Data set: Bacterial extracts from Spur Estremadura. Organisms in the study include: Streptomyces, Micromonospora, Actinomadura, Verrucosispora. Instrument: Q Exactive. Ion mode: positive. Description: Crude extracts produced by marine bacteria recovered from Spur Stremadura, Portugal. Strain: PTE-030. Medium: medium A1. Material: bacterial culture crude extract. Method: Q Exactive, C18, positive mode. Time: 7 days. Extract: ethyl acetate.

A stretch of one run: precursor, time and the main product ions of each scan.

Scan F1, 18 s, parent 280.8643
84.9602 = 0.15
113.9640 = 0.13
163.9401 = 0.14
180.8885 = 0.20
190.8722 = 0.07
197.8913 = 0.20
208.8833 = 0.74
209.8846 = 0.12
215.9007 = 0.11
226.8935 = 1.00
227.8786 = 0.06
227.8970 = 0.08
235.9044 = 0.09
237.9081 = 0.36
239.9031 = 0.15
253.8799 = 0.19
255.8791 = 0.14
257.8735 = 0.42
257.9136 = 0.07
263.8999 = 0.24
275.8819 = 0.16
280.8679 = 0.21

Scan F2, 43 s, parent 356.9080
90.9771 = 1.00
106.9509 = 0.14
220.9341 = 0.79
288.9212 = 0.38

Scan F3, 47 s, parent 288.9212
90.9771 = 1.00
106.9509 = 0.05
121.0764 = 0.04
140.0682 = 0.75
185.1282 = 0.06
220.9344 = 0.37
221.0450 = 0.11
257.1127 = 0.09

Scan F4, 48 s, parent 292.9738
87.0446 = 0.04
90.9771 = 0.06
118.0864 = 0.17
156.9985 = 1.00
178.9803 = 0.32
180.9907 = 0.07
181.0094 = 0.27
181.0238 = 0.27
224.9858 = 0.12

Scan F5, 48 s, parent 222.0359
87.0446 = 1.00
171.0250 = 0.40
181.0094 = 0.12
189.0356 = 0.74
199.0200 = 0.84
204.1383 = 0.05
217.0305 = 0.35

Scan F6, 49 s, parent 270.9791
90.9772 = 0.11
135.0029 = 0.14
156.9985 = 1.00
159.0275 = 0.06
186.9563 = 0.05
202.9910 = 0.06
221.0020 = 0.08
229.9619 = 0.15
242.9835 = 0.16
247.9731 = 0.05
270.9789 = 0.07

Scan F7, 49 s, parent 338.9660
90.9771 = 0.34
135.0029 = 0.04
156.9984 = 1.00
158.9642 = 0.09
159.0276 = 0.13
178.9803 = 0.12
181.0094 = 0.04
185.0419 = 0.04
202.9918 = 0.14
203.0526 = 0.05
221.0025 = 0.05
224.9861 = 0.06
242.9837 = 0.78
270.9791 = 0.57
271.0101 = 0.09
289.0218 = 0.04
292.9607 = 0.41
311.0025 = 0.13
311.0307 = 0.10
319.0387 = 0.11

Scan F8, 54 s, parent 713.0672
88.0641 = 0.24
90.0614 = 0.07
105.0909 = 0.04
177.0435 = 0.80
179.0405 = 0.88
181.0380 = 0.20
230.0468 = 0.06
232.0440 = 0.12
234.0413 = 0.04
283.0499 = 0.43
285.0468 = 1.00
287.0439 = 0.56
289.0417 = 0.06
336.0534 = 0.14
338.0503 = 0.61
340.0472 = 0.41
342.0451 = 0.10

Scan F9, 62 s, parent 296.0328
97.0764 = 0.04
125.0712 = 0.07
152.0569 = 0.05
159.0277 = 0.10
160.0319 = 0.07
166.0723 = 0.05
197.0009 = 0.06
204.0876 = 0.14
211.0164 = 0.50
211.1441 = 0.05
227.0113 = 0.36
229.0270 = 1.00
232.0826 = 0.08
245.0217 = 0.24
250.0932 = 0.10
255.0061 = 0.45
260.0771 = 0.08
273.0168 = 0.93
278.0890 = 0.10

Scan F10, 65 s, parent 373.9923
98.9848 = 0.12
237.9652 = 0.06
245.9570 = 0.14
248.9567 = 0.42
256.9868 = 0.10
263.9686 = 0.05
265.9603 = 0.05
271.9979 = 0.08
288.9201 = 0.07
299.9915 = 0.07
318.0031 = 0.09
327.9875 = 0.10
328.9942 = 1.00
345.9971 = 0.67
350.8766 = 0.06
372.0569 = 0.06
373.9928 = 0.46

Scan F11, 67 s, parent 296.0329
125.0712 = 0.07
197.0011 = 0.05
204.0881 = 0.06
211.0164 = 0.49
227.0113 = 0.39
229.0270 = 1.00
232.0836 = 0.04
245.0218 = 0.21
250.0928 = 0.04
255.0061 = 0.45
273.0167 = 0.87
278.0872 = 0.04

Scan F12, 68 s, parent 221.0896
90.9772 = 0.21
116.0704 = 0.03
121.0649 = 0.55
136.0755 = 0.05
137.0455 = 0.12
138.0912 = 0.14
175.0865 = 0.03
180.1015 = 0.18
202.9867 = 0.03
204.7921 = 0.02
221.0897 = 1.00

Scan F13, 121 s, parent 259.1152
111.1494 = 0.03
111.8776 = 0.03
120.0809 = 0.05
146.0597 = 0.05
194.9400 = 0.11
212.9510 = 0.04
217.9560 = 0.10
259.1154 = 1.00

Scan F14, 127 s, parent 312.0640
173.0011 = 0.04
204.9910 = 0.06
227.0473 = 0.27
241.0269 = 0.07
243.0424 = 0.21
245.0331 = 0.04
245.0582 = 0.73
261.0535 = 0.09
271.0373 = 0.19
289.0480 = 1.00

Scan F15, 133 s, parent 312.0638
156.9693 = 0.05
173.0011 = 0.06
200.9958 = 0.06
227.0473 = 0.23
241.0269 = 0.11
243.0429 = 0.27
245.0582 = 0.68
245.0827 = 0.04
261.0539 = 0.13
271.0374 = 0.25
289.0480 = 1.00

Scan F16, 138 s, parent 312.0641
173.0000 = 0.04
200.9951 = 0.05
227.0475 = 0.26
241.0274 = 0.09
243.0426 = 0.26
245.0583 = 0.68
261.0531 = 0.15
271.0373 = 0.23
289.0481 = 1.00

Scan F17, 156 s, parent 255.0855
76.1102 = 0.01
90.9773 = 0.04
98.9845 = 0.01
107.0500 = 0.01
169.9333 = 0.02
183.9121 = 0.05
185.9286 = 0.01
192.1022 = 0.03
201.9229 = 0.03
203.9386 = 0.02
207.9826 = 0.02
210.1125 = 0.02
213.9226 = 0.25
231.9339 = 0.06
236.9383 = 0.02
237.1009 = 0.01
255.0858 = 1.00

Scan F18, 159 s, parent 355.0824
90.9772 = 0.11
210.0083 = 0.10
226.0041 = 0.07
228.0192 = 0.04
253.9982 = 1.00
272.0089 = 0.16
296.0458 = 0.08
314.0551 = 0.15
332.0661 = 0.11

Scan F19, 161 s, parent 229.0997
163.9404 = 0.05
182.0838 = 0.30
183.0918 = 0.05
211.0866 = 1.00
229.0972 = 0.85

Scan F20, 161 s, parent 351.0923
90.9771 = 0.93
158.0610 = 0.06
199.0457 = 0.21
283.1052 = 0.90
305.0870 = 1.00

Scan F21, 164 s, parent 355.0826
90.9772 = 0.06
169.9898 = 0.04
210.0084 = 0.09
226.0036 = 0.06
228.0184 = 0.04
253.9983 = 1.00
272.0092 = 0.19
296.0456 = 0.12
314.0558 = 0.14
332.0669 = 0.11

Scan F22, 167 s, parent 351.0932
84.9603 = 0.05
90.9772 = 1.00
199.0449 = 0.16
283.1052 = 0.77
287.0918 = 0.07
305.0864 = 0.70

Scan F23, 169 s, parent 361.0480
170.0688 = 0.17
199.0866 = 0.05
209.0006 = 0.08
211.0870 = 0.05
269.9937 = 0.06
315.0406 = 0.06
333.0529 = 1.00
338.0735 = 0.08
361.0489 = 0.15

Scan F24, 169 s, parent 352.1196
84.9602 = 0.54
90.9772 = 0.16
102.9705 = 0.05
136.0620 = 0.07
180.0876 = 0.05
220.1192 = 0.08
283.0964 = 0.11
284.1082 = 0.11
288.0948 = 0.09
301.1067 = 0.45
306.0909 = 0.11
311.0905 = 0.14
319.1170 = 0.15
329.1017 = 1.00
347.1117 = 0.23
352.1244 = 0.09

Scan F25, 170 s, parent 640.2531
77.9367 = 0.05
83.8999 = 0.05
85.8844 = 0.05
94.0420 = 0.05
451.5484 = 0.05
462.3979 = 0.06
519.0331 = 0.06
523.2043 = 0.06
640.2515 = 1.00

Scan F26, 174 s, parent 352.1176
84.9603 = 0.35
283.0962 = 0.21
301.1069 = 0.57
311.0915 = 0.23
319.1176 = 0.15
329.1018 = 1.00
347.1121 = 0.22
352.1177 = 0.07

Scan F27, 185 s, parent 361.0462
110.0717 = 0.15
123.0792 = 0.12
124.0871 = 0.30
132.0439 = 0.05
146.0602 = 0.08
202.0309 = 0.09
253.0962 = 0.08
298.1178 = 0.39
315.0431 = 0.26
317.0576 = 0.20
333.0527 = 1.00
361.0493 = 0.34

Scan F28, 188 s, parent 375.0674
194.0058 = 0.06
214.9915 = 0.06
240.9910 = 0.13
242.9864 = 0.07
258.0435 = 0.05
285.0312 = 0.05
286.0408 = 0.21
288.0186 = 0.13
289.0267 = 0.29
290.0131 = 0.37
291.0216 = 0.07
300.0200 = 0.08
304.0501 = 0.29
306.0459 = 1.00
307.0659 = 0.07
308.0264 = 0.09
314.0348 = 0.75
318.0292 = 0.56
334.0408 = 0.25
336.0391 = 0.05
352.0514 = 0.86
375.0674 = 0.14

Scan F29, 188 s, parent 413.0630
198.0758 = 0.05
280.9332 = 0.04
283.0759 = 0.08
283.1054 = 1.00
283.1365 = 0.06
367.0573 = 0.59
372.0585 = 0.07
376.3720 = 0.05
385.0675 = 0.09

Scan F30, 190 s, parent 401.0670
165.9709 = 0.06
179.9867 = 0.06
231.0336 = 0.06
239.9832 = 0.05
240.9906 = 0.10
268.9842 = 0.06
273.0329 = 0.09
285.0336 = 0.06
286.0397 = 0.27
288.0193 = 0.09
289.0271 = 0.08
291.0426 = 0.70
304.0504 = 0.12
314.0342 = 0.95
316.0139 = 0.30
317.0218 = 0.09
318.0293 = 0.25
319.0378 = 0.25
332.0462 = 0.30
360.0401 = 0.82
378.0506 = 1.00
401.0673 = 0.06

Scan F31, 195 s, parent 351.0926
90.9771 = 1.00
283.1050 = 0.90
305.0868 = 0.36

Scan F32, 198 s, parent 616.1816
86.0608 = 0.14
189.1153 = 0.21
217.1095 = 0.09
253.9983 = 1.00
272.0097 = 0.17
282.0667 = 0.12
310.0614 = 0.12
311.0695 = 0.21
314.0343 = 0.29
317.0345 = 0.43
329.0795 = 0.26
333.0531 = 0.21
337.0502 = 0.12
356.0662 = 0.81
360.0415 = 0.19
361.0487 = 0.10
378.0523 = 0.21
396.0625 = 0.12
406.0459 = 0.14
524.1693 = 0.18
542.1787 = 0.24
560.1921 = 0.19

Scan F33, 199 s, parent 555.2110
299.0698 = 0.10
317.0805 = 1.00
335.0909 = 0.56
345.0754 = 0.76
363.0866 = 0.23

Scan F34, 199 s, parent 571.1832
315.0429 = 0.04
317.0576 = 0.05
333.0531 = 1.00
361.0481 = 0.36
525.1796 = 0.10

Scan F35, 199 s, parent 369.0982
90.9771 = 0.06
210.0085 = 0.12
226.0033 = 0.08
228.0193 = 0.05
253.9982 = 1.00
272.0086 = 0.12
328.0713 = 0.10
346.0819 = 0.05

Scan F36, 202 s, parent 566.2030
124.0754 = 0.05
138.0916 = 0.05
154.0734 = 0.08
167.1302 = 0.05
210.0085 = 0.10
226.0041 = 0.12
228.0191 = 0.06
253.9981 = 1.00
272.0090 = 0.20
282.0659 = 0.14
285.0539 = 0.07
296.0455 = 0.08
310.0605 = 0.23
311.0686 = 0.08
328.0711 = 0.12
329.0797 = 0.11
356.0664 = 0.94
374.0772 = 0.07
474.1927 = 0.10
492.2025 = 0.04
510.2137 = 0.09
538.2082 = 0.20

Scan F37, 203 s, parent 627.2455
227.0115 = 0.05
281.0580 = 0.05
283.0737 = 1.00
301.0844 = 0.90
330.0279 = 0.06
331.0306 = 0.04
333.0529 = 0.07
334.0610 = 0.05
335.0635 = 0.04
344.0436 = 0.05
371.1053 = 0.15
372.1137 = 0.06
373.1124 = 0.11
375.0938 = 0.05
387.0941 = 0.08
389.1157 = 0.06
417.1105 = 0.63
493.2096 = 0.29

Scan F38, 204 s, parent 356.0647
137.0459 = 0.07
154.0737 = 0.15
163.9761 = 0.07
167.0812 = 0.06
190.0871 = 0.11
202.0865 = 0.21
210.0087 = 0.12
226.0032 = 0.21
228.0202 = 0.10
239.0106 = 0.07
239.0485 = 0.07
240.9920 = 0.09
253.9982 = 1.00
272.0094 = 0.13
282.0658 = 0.16
285.0543 = 0.11
296.0443 = 0.15
310.0607 = 0.06
311.1395 = 0.06
315.1085 = 0.12
333.0737 = 0.06
356.0662 = 0.21

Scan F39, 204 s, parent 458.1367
197.0182 = 0.09
219.0003 = 0.10
227.0118 = 0.05
265.1039 = 0.11
281.0570 = 0.11
283.0737 = 0.90
301.0844 = 1.00
333.0536 = 0.06
371.1028 = 0.13
417.1105 = 0.51

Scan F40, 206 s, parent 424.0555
77.8884 = 0.06
92.0476 = 0.06
121.0644 = 0.05
134.0577 = 0.09
176.0550 = 0.06
193.9049 = 0.05
218.1408 = 0.05
232.1174 = 0.10
233.1257 = 1.00
249.1276 = 0.05
274.1533 = 0.05
321.9908 = 0.05
353.2468 = 0.13
371.2612 = 0.07
396.0585 = 0.12

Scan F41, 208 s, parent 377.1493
84.9602 = 0.29
285.1119 = 0.18
295.0958 = 0.10
303.1224 = 0.09
313.1067 = 1.00
331.1172 = 0.31
336.1226 = 0.04

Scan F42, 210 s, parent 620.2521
308.0450 = 1.00
321.0528 = 0.04
326.0557 = 0.13
364.1059 = 0.05
382.1175 = 0.09
410.1130 = 0.46
592.2525 = 0.08

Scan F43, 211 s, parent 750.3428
124.0759 = 0.07
154.0737 = 0.16
227.9994 = 0.05
246.0103 = 0.06
253.9981 = 0.25
282.0662 = 0.06
302.0708 = 0.06
303.0800 = 0.10
330.0659 = 0.14
345.0768 = 0.06
348.0772 = 0.23
352.1320 = 0.06
354.1262 = 0.08
396.1262 = 0.11
431.1354 = 0.07
436.1394 = 0.05
449.1466 = 0.14
451.1413 = 0.06
474.1913 = 0.08
494.1925 = 0.06
512.2090 = 1.00
540.2044 = 0.06

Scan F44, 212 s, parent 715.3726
84.9602 = 0.17
285.1120 = 0.14
295.0956 = 0.08
303.1231 = 0.08
313.1068 = 1.00
331.1172 = 0.36
336.1221 = 0.04
505.2330 = 0.19

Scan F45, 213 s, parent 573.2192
90.9773 = 0.05
152.9471 = 0.17
170.9583 = 0.17
233.1260 = 1.00
251.1361 = 0.04
317.0792 = 0.07
335.0893 = 0.09
363.0826 = 0.16

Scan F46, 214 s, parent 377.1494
84.9602 = 0.28
285.1120 = 0.19
295.0960 = 0.09
303.1226 = 0.09
313.1067 = 1.00
331.1172 = 0.30

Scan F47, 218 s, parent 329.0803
98.9846 = 1.00
174.9921 = 0.13
176.9891 = 0.06
226.8936 = 0.04
236.8775 = 0.04
249.0656 = 0.05
264.8723 = 0.12
282.8828 = 0.05
301.0857 = 0.15
319.0960 = 0.04

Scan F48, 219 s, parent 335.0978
90.9771 = 0.45
198.0382 = 0.05
267.1102 = 1.00
289.0920 = 0.47

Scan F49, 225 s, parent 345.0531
180.1128 = 0.04
208.8833 = 0.05
226.8931 = 0.07
277.1045 = 1.00
280.8678 = 0.06
299.0469 = 0.06
300.1335 = 0.07
301.0640 = 0.06
317.0580 = 0.80
327.1121 = 0.19
345.0575 = 0.07

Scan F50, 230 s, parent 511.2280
267.1103 = 1.00
295.1881 = 0.11
317.0589 = 0.17

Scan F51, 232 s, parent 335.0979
90.9771 = 0.88
98.0605 = 0.04
137.0455 = 0.07
242.1180 = 0.07
267.1103 = 1.00
289.0923 = 0.38

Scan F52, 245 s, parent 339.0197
105.0339 = 0.46
181.0236 = 1.00
189.9952 = 0.10
198.0139 = 0.04
214.0075 = 0.04
221.0480 = 0.09
226.0079 = 0.04
230.0031 = 0.19
244.0176 = 0.07
257.0005 = 0.05
257.9971 = 0.16
272.0126 = 0.08
276.0080 = 0.05
298.1243 = 0.09
316.0028 = 0.52
334.0126 = 0.07

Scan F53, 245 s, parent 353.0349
81.0342 = 0.08
113.9640 = 0.20
150.9842 = 0.18
152.0790 = 0.06
181.9655 = 0.07
182.9742 = 0.14
194.9739 = 0.13
200.9838 = 0.06
211.0282 = 0.06
212.0301 = 0.05
212.9845 = 0.43
217.0812 = 0.08
217.9899 = 0.41
224.0284 = 0.20
236.0005 = 0.38
238.0072 = 0.06
242.0396 = 0.08
256.0182 = 0.12
268.0181 = 1.00
286.0287 = 0.14
312.0620 = 0.05
330.0723 = 0.06

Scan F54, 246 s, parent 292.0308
91.0547 = 0.35
113.9640 = 0.17
115.9596 = 0.59
131.9744 = 0.05
133.9700 = 0.75
156.9860 = 0.05
165.9876 = 0.57
166.0158 = 0.07
167.0001 = 0.05
183.9982 = 1.00
207.0141 = 0.24
251.1252 = 0.08

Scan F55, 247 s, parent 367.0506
91.0547 = 0.31
113.9640 = 0.08
164.9998 = 0.90
166.9788 = 0.08
206.0264 = 0.07
208.0056 = 0.08
208.9896 = 0.06
232.0051 = 0.14
238.0439 = 1.00
250.0159 = 0.30
282.0334 = 0.09

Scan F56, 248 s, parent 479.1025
91.0547 = 0.24
118.0415 = 0.06
164.9997 = 0.82
208.0055 = 0.14
208.9894 = 0.18
226.0160 = 0.36
237.0364 = 0.05
238.0438 = 1.00
282.0336 = 0.34
300.0446 = 0.14
309.0206 = 0.35
327.0312 = 0.92

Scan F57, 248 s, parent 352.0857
151.0067 = 0.08
151.0754 = 0.06
169.0172 = 0.15
187.0276 = 0.08
193.0171 = 0.09
211.0277 = 1.00
229.0382 = 0.60
311.0588 = 0.81
329.0694 = 0.60
352.0857 = 0.04

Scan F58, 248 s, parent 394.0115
113.9639 = 0.10
150.9842 = 0.07
181.9660 = 0.06
182.9740 = 0.07
194.9739 = 0.08
211.0280 = 0.07
212.0309 = 0.04
212.9844 = 0.21
217.9897 = 0.40
224.0283 = 0.13
236.0003 = 0.36
242.0388 = 0.05
256.0178 = 0.06
258.9664 = 0.30
268.0179 = 1.00
276.9771 = 0.08
286.0288 = 0.13
312.0624 = 0.10
330.0720 = 0.06
353.0073 = 0.07

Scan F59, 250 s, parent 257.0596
75.1004 = 0.04
121.1015 = 0.05
123.0807 = 0.08
151.0067 = 0.08
152.0149 = 0.06
169.0172 = 0.16
181.0860 = 0.09
187.0278 = 0.09
193.0173 = 0.06
211.0276 = 1.00
216.0990 = 0.23
229.0156 = 0.04
229.0383 = 0.71
234.0435 = 0.15
252.0545 = 0.06

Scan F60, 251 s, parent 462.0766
90.9771 = 0.06
91.0548 = 0.11
164.9993 = 0.05
181.0235 = 1.00
182.0269 = 0.10
208.9892 = 0.09
238.0440 = 0.09
258.9662 = 0.05
303.1011 = 0.35
309.0214 = 0.16
321.1119 = 0.17
326.9521 = 0.05
327.0311 = 0.24
421.1421 = 0.13
439.1565 = 0.08

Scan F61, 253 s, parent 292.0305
91.0547 = 0.31
113.9639 = 0.16
115.9596 = 0.58
131.9743 = 0.05
133.9700 = 0.80
156.9858 = 0.05
165.9875 = 0.55
166.0160 = 0.04
183.9981 = 1.00
207.0141 = 0.25

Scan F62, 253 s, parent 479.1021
91.0547 = 0.24
118.0417 = 0.05
164.9998 = 0.80
166.9796 = 0.04
208.0056 = 0.14
208.9894 = 0.17
226.0159 = 0.32
237.0367 = 0.04
238.0439 = 1.00
282.0335 = 0.32
300.0440 = 0.16
309.0207 = 0.36
327.0312 = 0.92

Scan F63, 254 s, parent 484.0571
91.0547 = 0.16
181.0235 = 0.10
226.8929 = 0.07
253.0950 = 0.26
254.0985 = 0.24
281.9292 = 0.05
316.9407 = 0.05
343.9290 = 0.11
344.9336 = 0.04
349.0134 = 1.00
367.0239 = 0.41
416.9692 = 0.13
484.0586 = 0.05
